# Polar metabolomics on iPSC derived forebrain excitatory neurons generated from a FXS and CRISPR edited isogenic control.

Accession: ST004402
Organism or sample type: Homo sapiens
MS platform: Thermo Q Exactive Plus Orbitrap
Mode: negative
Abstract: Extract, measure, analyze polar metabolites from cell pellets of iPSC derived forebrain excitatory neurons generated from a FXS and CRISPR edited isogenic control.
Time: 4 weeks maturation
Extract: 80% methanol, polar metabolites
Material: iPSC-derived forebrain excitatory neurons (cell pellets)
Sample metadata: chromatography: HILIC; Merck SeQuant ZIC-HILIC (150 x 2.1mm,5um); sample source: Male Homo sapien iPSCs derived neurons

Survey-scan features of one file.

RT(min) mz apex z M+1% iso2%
8.49 99.044 2.7e5 - - -
8.51 131.045 7.9e5 1 5 -
8.56 473.163 2.9e5 1 17 5
8.57 341.109 1.1e6 1 14 3
8.59 161.045 5.1e6 1 6 1
8.59 188.056 3.8e6 1 8 -
8.59 99.044 4.7e5 - - -
8.59 134.046 4.1e5 - - -
8.59 377.086 2.8e5 1 18 37
8.61 404.105 4.3e5 - - -
8.66 118.050 5.4e5 - - -
8.66 172.062 3.2e5 - - -
8.66 189.077 2.8e5 - - -
8.66 198.078 2.5e5 - - -
8.68 104.034 2.4e6 - - -
8.68 154.061 1.4e6 - - -
8.68 122.035 6.3e5 1 5 -
8.68 120.056 5.3e5 - - -
8.68 81.044 3.2e5 - - -
8.68 82.040 2.9e5 - - -
8.71 109.039 1.2e6 1 7 -
8.71 91.029 6.7e5 - - -
8.71 148.051 6.2e5 1 8 -
8.71 92.024 5.7e5 - - -
8.71 134.035 5.6e5 - - -
8.71 136.051 5.0e5 - - -
8.71 186.078 4.2e5 - - -
8.71 150.066 3.7e5 - - -
8.73 107.035 3.4e6 - - -
8.73 132.056 1.5e6 - - -
8.73 130.086 1.3e6 - - -
8.73 131.035 1.1e6 - - -
8.73 306.077 1.0e6 1 10 4
8.73 118.040 7.7e5 - - -
8.73 121.051 7.7e5 - - -
8.73 130.040 6.4e5 - - -
8.73 171.067 6.0e5 1 11 -
8.73 133.051 5.8e5 - - -
8.73 163.062 5.3e5 - - -
8.73 159.067 5.3e5 - - -
8.73 105.045 4.6e5 - - -
8.73 175.062 3.6e5 - - -
8.73 147.067 3.5e5 - - -
8.73 162.066 3.3e5 - - -
8.73 144.056 2.9e5 - - -
8.73 160.051 2.7e5 - - -
8.75 157.051 7.3e5 1 9 -
8.75 168.027 4.3e5 - - -
8.75 134.046 4.2e5 - - -
8.78 315.081 7.0e5 1 11 3
8.80 74.023 2.4e6 1 2 -
8.80 88.039 2.4e6 - - -
8.83 102.055 3.2e6 1 5 -
8.83 176.044 1.1e6 - - -
8.83 174.032 1.0e6 - - -
8.83 343.076 4.3e5 - - -
8.83 174.029 2.6e5 - - -
8.85 146.045 2.0e7 1 6 -
8.85 214.048 1.5e6 1 7 -
8.85 91.029 7.7e5 - - -
8.85 76.969 5.9e5 - - -
8.85 304.115 4.8e5 - - -
8.85 108.019 4.0e5 - - -
8.87 174.040 1.3e8 1 7 -
8.87 104.034 3.8e6 1 4 -
8.87 94.979 2.5e6 - - -
8.90 130.050 9.8e6 1 6 -
8.90 128.034 5.7e6 1 5 -
8.90 88.039 3.3e6 - - -
8.90 114.018 2.7e6 1 5 -
8.90 156.029 1.5e6 1 7 -
8.90 115.002 1.1e6 1 6 -
8.90 107.035 9.8e5 - - -
8.90 112.039 9.7e5 1 5 -
8.90 175.037 5.2e5 - - -
8.90 371.071 3.4e5 - - -
8.92 174.034 5.7e5 - - -
8.92 174.050 4.2e5 - - -
8.94 93.033 5.0e5 - - -
8.94 128.932 2.5e5 - - -
8.97 78.958 1.7e6 - - -
8.99 168.042 4.3e5 - - -
9.02 96.968 3.5e6 - - -
9.02 182.058 2.6e6 1 5 -
9.02 244.059 1.4e6 1 7 2
9.02 160.061 7.4e5 1 12 -
9.02 122.984 3.3e5 - - -
9.06 142.050 4.5e5 1 8 -
9.06 118.050 3.3e5 - - -
9.09 132.029 2.1e7 1 4 -
9.11 88.039 3.2e6 - - -
9.14 109.039 1.2e6 - - -
9.14 134.035 3.5e5 - - -
9.14 171.006 2.6e5 - - -
9.18 91.029 7.5e5 - - -
9.18 80.964 3.3e5 - - -
9.21 426.023 2.7e5 1 11 -
9.23 129.018 6.9e5 - - -
9.26 294.083 4.0e5 1 11 1
9.30 147.029 2.4e6 1 6 -
9.30 129.018 8.8e5 - - -
9.30 117.018 8.6e5 - - -
9.30 87.007 3.4e5 - - -
9.30 210.028 3.3e5 - - -
9.31 606.075 8.3e5 1 20 5
9.35 112.050 4.3e5 - - -
9.38 154.061 1.1e6 - - -
9.40 191.019 4.4e5 - - -
9.42 107.035 3.5e6 - - -
9.42 109.039 1.4e6 - - -
9.42 132.056 1.4e6 - - -
9.42 131.035 1.1e6 1 7 -
9.42 121.051 7.1e5 1 6 -
9.42 122.035 7.0e5 1 5 7
9.42 148.051 6.9e5 - - -
9.42 136.051 5.9e5 - - -
9.42 90.008 5.9e5 - - -
9.42 130.040 5.6e5 - - -
9.42 120.056 5.5e5 - - -
9.42 175.062 4.0e5 - - -
9.42 108.019 3.9e5 - - -
9.42 93.008 3.5e5 - - -
9.42 81.044 3.2e5 - - -
9.42 172.062 2.9e5 - - -
9.42 202.073 2.7e5 - - -
9.42 198.078 2.6e5 - - -
9.45 90.970 2.8e5 - - -
9.47 93.033 4.6e5 - - -
9.50 83.024 7.2e5 - - -
9.50 91.029 6.3e5 - - -
9.52 113.023 6.4e5 - - -
9.57 78.958 3.2e6 - - -
9.57 101.023 3.4e5 - - -
9.57 303.013 2.9e5 1 5 -
9.59 193.035 1.2e7 1 7 1
9.59 113.023 8.6e5 1 6 -
9.59 130.086 7.1e5 - - -
9.59 89.023 5.6e5 - - -
9.59 103.002 4.1e5 - - -
9.59 281.031 3.9e5 1 5 -
9.59 175.024 3.8e5 - - -
9.62 96.968 4.0e6 - - -
9.62 395.064 7.2e5 1 15 4
9.62 80.964 3.3e5 - - -
9.64 114.055 2.7e6 1 6 -
9.64 109.039 8.5e5 - - -
9.64 128.034 8.2e5 - - -
9.64 116.070 7.9e5 - - -
9.64 164.071 5.2e5 - - -
9.64 291.013 3.0e5 - - -
9.67 140.011 9.2e6 1 2 1
9.67 131.035 5.3e5 - - -
9.71 78.958 3.0e7 - - -
9.71 237.989 1.1e6 1 3 3
9.76 96.968 5.9e7 - - -
9.76 107.035 2.1e6 - - -
9.76 98.973 5.5e5 - - -
9.76 128.034 5.3e5 - - -
9.76 131.035 4.0e5 - - -
9.76 333.059 2.9e5 1 10 -
9.79 78.958 3.3e7 - - -
9.79 194.946 2.3e7 1 0 2
9.79 176.935 2.1e7 - - -
9.79 158.924 2.0e6 - - -
9.79 178.939 3.1e5 - - -
9.81 80.964 3.5e5 - - -
9.81 80.962 2.9e5 - - -
9.83 89.023 6.0e5 - - -
9.83 210.007 5.5e5 - - -
9.83 96.972 3.7e5 - - -
9.83 126.935 3.7e5 - - -
9.86 133.013 1.0e7 1 4 -
9.86 292.924 1.8e6 - - -
9.86 115.002 1.4e6 1 5 -
9.86 96.965 4.5e5 - - -
9.86 96.959 3.2e5 - - -
9.86 414.846 2.0e6 1 5 3
9.88 109.039 1.1e6 - - -
9.88 512.823 6.4e5 - - -
9.88 390.901 3.1e5 - - -
9.91 179.055 6.9e6 1 7 1
9.91 107.035 3.4e6 - - -
9.91 121.051 6.6e5 - - -
9.91 161.044 6.3e5 1 8 -
9.91 148.051 5.6e5 - - -
9.91 90.008 3.8e5 - - -
9.93 96.968 4.5e7 - - -
9.93 83.024 8.1e5 - - -
9.93 334.880 4.8e5 - - -
9.93 135.944 3.1e5 - - -
9.96 78.958 2.0e7 - - -
9.96 445.053 2.8e5 1 14 3
10.00 78.958 2.1e7 - - -
10.00 132.056 1.5e6 - - -
10.00 136.050 4.7e5 - - -
10.01 314.906 4.8e5 - - -
10.03 116.070 5.7e5 - - -
10.10 505.989 1.7e6 1 12 3
10.10 130.086 7.8e5 - - -
10.12 135.029 1.2e6 1 5 -
